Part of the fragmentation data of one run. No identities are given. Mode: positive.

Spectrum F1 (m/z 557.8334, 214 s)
> 30 %: 131.080, 151.037, 163.033, 171.137, 181.051, 186.120, 239.155, 243.126, 243.157, 276.994, 279.088, 280.113, 296.093, 329.131, 341.025, 421.033, 453.281, 496.089, 517.482, 527.819, 546.842, 549.298, 549.388, 554.578, 555.333, 555.727, 555.858, 557.837

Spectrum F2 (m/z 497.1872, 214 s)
> 30 %: 120.082, 156.952, 168.065, 182.088, 195.138, 208.935, 249.158, 295.108, 295.163, 305.162, 314.095, 323.888, 325.121, 337.119, 343.208, 348.144, 367.200, 401.216, 421.159, 440.119, 451.676, 483.203, 485.297, 489.264, 491.406, 493.924, 494.269, 495.249

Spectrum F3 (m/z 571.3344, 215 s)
> 30 %: 133.085, 177.108, 184.074, 208.067, 273.116, 273.695, 313.070, 342.125, 373.035, 411.164, 411.281, 450.265, 455.156, 480.115, 485.201, 503.654, 504.990, 523.780, 528.633, 546.825, 549.836, 566.693, 567.950, 568.840, 569.319, 569.358, 569.715, 571.332

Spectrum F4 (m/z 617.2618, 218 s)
> 30 %: 617.257
10–30 %: 603.342
≤ 10 %: 117.066, 144.077, 158.998, 226.112, 228.086, 265.114, 296.066, 298.988, 317.115, 321.122, 335.674, 340.185, 371.231, 432.918, 455.290, 479.227, 479.698, 485.232, 539.202, 570.272, 571.727, 581.304, 584.066, 613.858, 613.898, 614.238

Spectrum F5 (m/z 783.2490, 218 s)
> 30 %: 110.068, 191.064, 195.007, 225.051, 289.071, 291.234, 310.133, 353.068, 355.128, 388.189, 398.205, 451.208, 467.338, 485.140, 494.301, 533.302, 581.241, 585.919, 633.741, 667.589, 686.522, 690.104, 706.512, 728.604, 736.247, 775.215, 777.444, 783.246

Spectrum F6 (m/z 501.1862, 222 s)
> 30 %: 441.153
10–30 %: 442.157
≤ 10 %: 99.045, 120.087, 121.099, 149.150, 160.132, 173.079, 179.159, 185.998, 209.102, 211.159, 234.052, 256.249, 264.049, 283.154, 305.207, 309.034, 352.100, 368.261, 384.867, 429.269, 440.037, 441.225, 483.238, 498.287, 499.244, 499.300

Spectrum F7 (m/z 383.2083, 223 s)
> 30 %: 123.039, 130.996, 135.077, 167.071, 195.105, 224.100, 232.101, 233.088, 249.140, 262.083, 271.123, 273.050, 323.079, 325.172, 331.160, 337.112, 345.162, 345.258, 352.126, 364.156, 377.194, 383.203
10–30 %: 178.133, 211.848, 279.165, 352.227

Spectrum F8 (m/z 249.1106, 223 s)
> 30 %: 249.109
≤ 10 %: 93.057, 101.998, 117.899, 128.988, 144.015, 149.094, 160.056, 161.022, 164.125, 176.135, 187.077, 191.069, 194.024, 195.096, 207.003, 207.026, 209.041, 211.066, 213.179, 214.099, 223.126, 226.151, 229.060, 233.194, 239.081, 247.046, 247.246

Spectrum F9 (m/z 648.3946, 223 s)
> 30 %: 164.074, 177.108, 221.135, 229.127, 231.135, 243.154, 271.093, 279.158, 309.188, 320.159, 323.111, 337.135, 338.166, 355.172, 361.210, 404.144, 407.182, 412.153, 441.155, 468.060, 509.135, 537.594, 546.197, 575.363, 637.222, 641.897, 646.251, 648.393

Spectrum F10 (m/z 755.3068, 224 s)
> 30 %: 154.085, 183.131, 193.133, 248.035, 251.129, 256.029, 337.042, 337.142, 341.154, 367.161, 393.086, 395.275, 421.142, 441.158, 559.195, 602.652, 665.256, 667.100, 690.380, 697.515, 750.233, 752.282, 753.276, 753.374
10–30 %: 246.117, 335.188, 335.225, 338.150

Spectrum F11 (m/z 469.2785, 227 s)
> 30 %: 128.888, 133.088, 139.047, 177.107, 188.096, 190.113, 194.782, 226.130, 230.086, 232.128, 234.082, 243.147, 251.125, 265.165, 284.870, 298.166, 309.219, 312.074, 366.799, 375.183, 397.248, 418.155, 420.127, 433.245, 435.223, 448.145, 467.219, 467.261

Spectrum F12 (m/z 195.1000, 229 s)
> 30 %: 195.099
10–30 %: 104.010, 113.939, 120.081, 123.116, 126.955, 128.963, 128.988, 130.999, 134.998, 135.038, 135.093, 146.021, 151.034, 151.108, 152.056, 152.970, 152.993, 154.961, 161.057, 164.098, 174.034, 174.134, 175.112, 178.989, 184.054, 186.106, 193.111

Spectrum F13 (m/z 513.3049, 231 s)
> 30 %: 102.065, 133.029, 133.084, 134.084, 137.060, 155.101, 177.111, 188.099, 191.020, 199.125, 200.138, 210.119, 221.143, 222.001, 237.140, 243.145, 248.151, 254.142, 265.162, 287.171, 345.868, 350.209, 353.213, 502.810, 505.720, 506.311, 511.186, 511.784

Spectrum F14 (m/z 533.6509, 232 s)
> 30 %: 155.099, 174.029, 177.108, 199.122, 221.142, 222.150, 236.142, 241.117, 243.155, 244.111, 254.150, 265.164, 276.162, 339.704, 340.706, 353.210, 360.149, 363.901, 371.246, 476.308, 489.168, 504.968, 519.293, 528.309, 531.236, 531.303, 531.792, 533.649

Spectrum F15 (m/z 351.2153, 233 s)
> 30 %: 351.215
10–30 %: 349.196
≤ 10 %: 112.989, 135.946, 135.981, 149.091, 158.953, 167.104, 199.016, 207.132, 215.023, 229.175, 255.195, 261.259, 263.067, 292.196, 295.218, 319.017, 333.162, 333.217, 348.409, 349.286

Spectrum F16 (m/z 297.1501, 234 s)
> 30 %: 115.053, 119.086, 130.082, 135.853, 143.876, 146.110, 151.061, 155.102, 158.073, 177.070, 195.116, 196.952, 201.167, 211.077, 215.020, 217.044, 234.183, 238.099, 245.141, 253.114, 253.177, 257.246, 258.245, 259.175, 264.165, 277.122, 279.159, 297.150

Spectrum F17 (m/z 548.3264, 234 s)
> 30 %: 110.070, 124.078, 133.086, 155.102, 177.110, 199.122, 212.144, 221.138, 247.146, 249.121, 255.097, 265.165, 274.186, 277.816, 287.169, 293.094, 295.112, 309.191, 317.842, 331.196, 336.863, 375.735, 470.137, 526.348, 528.318, 545.045, 545.300, 548.319

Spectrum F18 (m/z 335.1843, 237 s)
> 30 %: 131.005, 274.120, 335.183
10–30 %: 100.124, 139.015, 161.996, 163.105, 167.081, 169.882, 180.047, 189.130, 197.050, 201.864, 240.990, 244.195, 244.984, 263.089, 267.052, 273.099, 275.169, 277.193, 293.221, 301.875, 318.147, 319.163, 333.178, 333.268, 333.384

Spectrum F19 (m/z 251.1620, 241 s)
> 30 %: 251.163
10–30 %: 105.089, 109.065, 147.095, 165.977, 194.124, 195.124, 209.088, 217.114, 219.143, 233.145, 234.149
≤ 10 %: 206.886, 230.031

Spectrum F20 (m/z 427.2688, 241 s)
> 30 %: 427.268
10–30 %: 124.049, 143.104, 149.060, 161.052, 161.141, 311.146, 331.131, 352.268, 365.177, 375.248, 408.159, 425.249
≤ 10 %: 127.107, 133.063, 155.097, 173.134, 227.818, 249.086, 263.163, 264.104, 270.913, 292.117, 343.278, 351.204, 393.215, 409.261, 424.232

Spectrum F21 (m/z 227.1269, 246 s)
> 30 %: 227.124
10–30 %: 132.163, 140.049, 142.966, 165.086, 165.129, 166.208, 167.035, 171.134, 173.137, 189.124, 191.180, 192.188, 200.786, 203.031, 207.138, 209.062, 209.114, 210.160, 223.088, 225.102, 225.150
≤ 10 %: 107.044, 184.086

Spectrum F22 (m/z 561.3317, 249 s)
> 30 %: 87.047, 124.087, 133.086, 182.056, 221.018, 243.095, 243.152, 249.159, 254.137, 257.822, 265.149, 273.172, 279.970, 297.249, 298.166, 301.854, 333.213, 353.210, 383.268, 385.136, 550.312, 553.819, 556.319, 556.835, 558.113, 558.847, 559.340, 561.328

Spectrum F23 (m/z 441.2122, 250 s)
> 30 %: 441.210
10–30 %: 278.098
≤ 10 %: 143.927, 185.092, 214.070, 215.070, 249.184, 259.069, 265.068, 281.083, 281.107, 297.105, 307.081, 321.043, 328.164, 342.774, 351.222, 379.087, 390.742, 402.861, 403.300, 415.128, 417.211, 425.266, 428.160, 435.742, 439.197, 439.274

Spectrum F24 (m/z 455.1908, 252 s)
> 30 %: 124.080, 214.070, 261.172, 439.740, 453.211, 455.191
10–30 %: 138.815, 165.060, 199.063, 207.141, 211.067, 249.121, 253.139, 261.114, 279.960, 299.173, 302.830, 312.113, 315.162, 364.702, 383.229, 411.172, 418.261, 419.214, 423.131, 441.206, 452.280, 453.271

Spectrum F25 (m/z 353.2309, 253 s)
> 30 %: 353.230
10–30 %: 127.049, 149.096, 150.084, 199.088, 209.120, 245.812, 273.113, 293.258, 351.176, 351.214
≤ 10 %: 159.958, 168.218, 183.113, 256.937, 293.217, 305.369

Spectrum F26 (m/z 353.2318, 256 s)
> 30 %: 351.217, 353.231
10–30 %: 121.095, 125.098, 135.006, 138.916, 191.020, 208.105, 221.109, 225.114, 227.062, 263.199, 269.840, 293.139, 299.673, 309.152, 318.216, 321.164, 334.237, 339.671, 342.346, 347.851, 351.122, 351.276
≤ 10 %: 213.770, 269.879, 317.296, 351.428

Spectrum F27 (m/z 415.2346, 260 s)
> 30 %: 415.239
10–30 %: 125.097, 155.100, 171.104, 182.056, 196.966, 214.113, 217.150, 221.100, 227.126, 239.102, 323.132, 329.297, 331.149, 357.144, 359.140, 369.132, 373.158, 381.249, 383.213, 390.116, 394.290, 397.229, 399.154, 399.245, 400.200, 402.789, 413.204

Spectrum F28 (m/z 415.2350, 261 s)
> 30 %: 415.229
10–30 %: 107.083, 125.060, 146.902, 147.009, 156.001, 171.106, 177.058, 190.064, 227.122, 228.129, 261.117, 283.052, 294.110, 321.111, 322.178, 379.238, 387.138, 413.255, 413.330
≤ 10 %: 169.125, 225.185, 271.126, 282.179, 325.179, 350.283, 381.232, 413.212

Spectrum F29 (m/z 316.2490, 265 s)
> 30 %: 145.096, 149.062, 155.144, 212.976, 217.103, 260.850, 280.223, 316.248
10–30 %: 144.134, 192.180, 209.154, 236.093, 257.172, 258.173, 277.067, 278.254, 284.168, 314.113
≤ 10 %: 285.885

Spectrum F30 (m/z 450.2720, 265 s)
> 30 %: 131.057, 139.036, 221.130, 227.129, 415.232, 416.247, 417.234, 433.239, 448.143
10–30 %: 126.094, 166.095, 189.107, 191.102, 210.110, 227.065, 229.073, 239.019, 252.130, 271.146, 283.085, 298.327, 308.068, 309.173, 319.195, 320.679, 333.667, 425.221, 447.271

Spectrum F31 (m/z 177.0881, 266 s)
> 30 %: 144.051, 149.006, 159.033, 175.114, 177.087
10–30 %: 107.905, 158.116

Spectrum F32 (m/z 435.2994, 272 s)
> 30 %: 98.004, 129.055, 155.095, 183.110, 185.155, 194.938, 213.116, 213.183, 219.208, 232.844, 237.213, 243.222, 243.847, 247.130, 255.230, 256.226, 289.755, 295.238, 311.115, 359.356, 374.147, 374.971, 393.224, 409.213, 415.236, 417.268, 424.171, 433.079

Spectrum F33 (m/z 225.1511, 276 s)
> 30 %: 145.930, 150.094, 165.129, 167.068, 182.978, 184.097, 184.960, 184.984, 186.180, 201.093, 205.121, 207.024, 207.141, 209.156, 223.091, 225.149
10–30 %: 152.176, 168.112, 186.990, 194.097, 223.049

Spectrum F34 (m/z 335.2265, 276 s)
> 30 %: 107.085, 163.148, 167.073, 195.071, 217.036, 236.160, 245.002, 263.002, 275.152, 290.209, 291.183, 292.243, 295.197, 301.070, 301.211, 319.224, 319.700, 322.021, 333.159, 333.207, 333.279, 333.391
10–30 %: 256.204, 273.017, 289.260, 292.049, 298.674

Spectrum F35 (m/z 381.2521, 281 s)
> 30 %: 381.250
10–30 %: 142.030, 172.141, 188.075, 188.094, 196.879, 209.099, 217.188, 241.083, 241.231, 251.095, 253.203, 272.846, 321.208, 338.074, 338.195, 345.828, 348.743, 349.238, 351.189, 363.142, 363.237, 363.321, 379.184, 379.238, 379.258
≤ 10 %: 317.105, 323.101

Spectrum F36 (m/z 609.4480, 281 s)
> 30 %: 133.086, 209.108, 312.166, 365.278, 366.278
10–30 %: 109.097, 124.074, 166.091, 168.107, 175.099, 177.114, 185.128, 195.102, 221.138, 240.227, 241.232, 253.032, 262.225, 299.064, 300.180, 303.056, 308.271, 320.178, 399.151, 415.255, 433.258, 441.357, 456.269

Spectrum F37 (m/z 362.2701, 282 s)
> 30 %: 240.233, 285.152, 307.272, 362.272
10–30 %: 126.053, 130.034, 135.043, 150.077, 183.075, 213.791, 221.139, 223.061, 227.074, 229.884, 239.229, 250.093, 285.095, 292.009, 307.231, 317.682, 334.170, 337.255, 339.260, 345.177, 346.272, 358.828, 359.209, 360.307

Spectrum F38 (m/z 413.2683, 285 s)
> 30 %: 92.121, 125.091, 141.064, 143.104, 188.047, 190.086, 202.080, 231.126, 233.079, 240.234, 243.164, 257.308, 278.149, 327.113, 375.215, 380.251, 386.169, 388.197, 394.054, 395.205, 395.247, 396.246, 397.256, 410.217, 411.230, 411.267, 411.371, 413.264

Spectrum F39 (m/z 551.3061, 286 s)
> 30 %: 133.084, 158.006, 177.058, 198.921, 210.122, 211.148, 212.129, 230.243, 235.096, 258.990, 270.105, 290.196, 298.159, 314.138, 327.189, 345.129, 374.991, 377.059, 383.253, 430.995, 467.089, 489.159, 515.348, 525.331, 548.347, 549.314, 549.351, 549.382

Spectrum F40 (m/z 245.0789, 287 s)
> 30 %: 245.080
10–30 %: 130.975, 139.116, 147.122, 149.946, 157.996, 168.073, 173.058, 198.118, 205.121, 215.111, 217.062, 217.094
≤ 10 %: 233.015

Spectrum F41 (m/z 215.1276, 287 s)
> 30 %: 105.052, 118.990, 145.082, 155.043, 157.074, 163.092, 195.135

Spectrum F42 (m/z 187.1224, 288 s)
> 30 %: 159.071, 160.137, 162.118, 163.115, 187.121
10–30 %: 178.005
≤ 10 %: 145.123

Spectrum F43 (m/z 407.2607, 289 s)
> 30 %: 105.054, 147.047, 149.963, 162.059, 165.137, 190.056, 211.142, 223.129, 239.066, 249.190, 277.069, 290.266, 295.211, 312.007, 329.232, 360.171, 371.238, 373.204, 389.232, 393.264, 396.150, 399.079, 405.223, 405.253
10–30 %: 85.093, 195.074, 361.157
≤ 10 %: 188.203

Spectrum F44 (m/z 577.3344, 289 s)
> 30 %: 125.098, 155.100, 174.980, 224.141, 256.162, 268.126, 271.087, 277.312, 310.217, 319.679, 323.186, 323.236, 327.184, 333.166, 336.148, 336.221, 376.213, 406.219, 443.734, 454.786, 482.133, 493.230, 540.385, 557.300, 559.313, 571.332, 575.319, 575.373

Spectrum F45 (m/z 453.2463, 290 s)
> 30 %: 112.974, 143.085, 164.899, 181.997, 230.968, 243.154, 308.142, 345.654, 363.191, 399.218, 413.271, 451.266, 453.249
10–30 %: 135.077, 205.994, 210.997, 222.105, 233.148, 269.160, 290.121, 361.195, 391.112, 414.302, 416.309, 417.276, 450.223, 450.303, 451.221

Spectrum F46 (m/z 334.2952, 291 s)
> 30 %: 130.996, 153.823, 156.060, 179.015, 224.109, 295.112, 295.142, 304.137, 316.281, 319.163, 334.294
10–30 %: 121.097, 140.066, 149.060, 159.106, 163.067, 187.131, 202.898, 219.211, 251.003, 258.090, 263.009, 273.050, 297.239, 298.276, 315.137, 315.275, 332.295

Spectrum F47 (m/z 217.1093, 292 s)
> 30 %: 217.106
10–30 %: 100.996, 164.113, 169.086, 171.134, 173.045, 185.068, 189.113
≤ 10 %: 175.075, 192.998, 211.203

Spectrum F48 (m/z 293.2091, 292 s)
> 30 %: 95.088, 102.089, 105.070, 123.085, 137.097, 137.184, 142.120, 160.131, 161.136, 165.091, 178.058, 201.082, 204.082, 208.987, 226.951, 233.154, 235.055, 241.052, 250.064, 253.976, 255.141, 256.293, 260.211, 267.130, 273.208, 277.193, 278.221, 291.156

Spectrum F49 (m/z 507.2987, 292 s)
> 30 %: 125.094, 136.072, 140.986, 241.175, 245.138, 246.858, 273.188, 289.142, 290.932, 291.180, 298.274, 301.219, 316.265, 319.800, 349.215, 354.045, 357.957, 413.193, 419.104, 438.773, 447.129, 449.793, 467.798, 471.140, 486.298, 505.094, 505.279, 505.337

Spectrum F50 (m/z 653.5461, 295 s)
> 30 %: 338.266
10–30 %: 324.214, 339.268
≤ 10 %: 107.909, 113.038, 125.058, 155.107, 174.078, 181.066, 191.774, 195.029, 220.125, 221.154, 269.127, 288.289, 299.146, 316.276, 334.227, 337.239, 369.315, 373.204, 397.236, 421.233, 425.245, 429.252, 490.660, 650.523, 651.381

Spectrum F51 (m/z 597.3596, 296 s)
> 30 %: 153.088, 163.105, 211.089, 217.068, 225.102, 227.131, 227.164, 239.185, 280.093, 281.163, 283.156, 283.903, 304.127, 306.240, 311.217, 352.944, 353.221, 355.206, 357.437, 385.112, 460.017, 486.218, 492.982, 565.225, 565.310, 594.374, 595.348, 597.356

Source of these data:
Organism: Homo sapiens
Mass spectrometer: maXis
Material: skin swab
Method: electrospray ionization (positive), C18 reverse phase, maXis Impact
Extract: ethanol-water (1:1)
Clinical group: healthy
Title: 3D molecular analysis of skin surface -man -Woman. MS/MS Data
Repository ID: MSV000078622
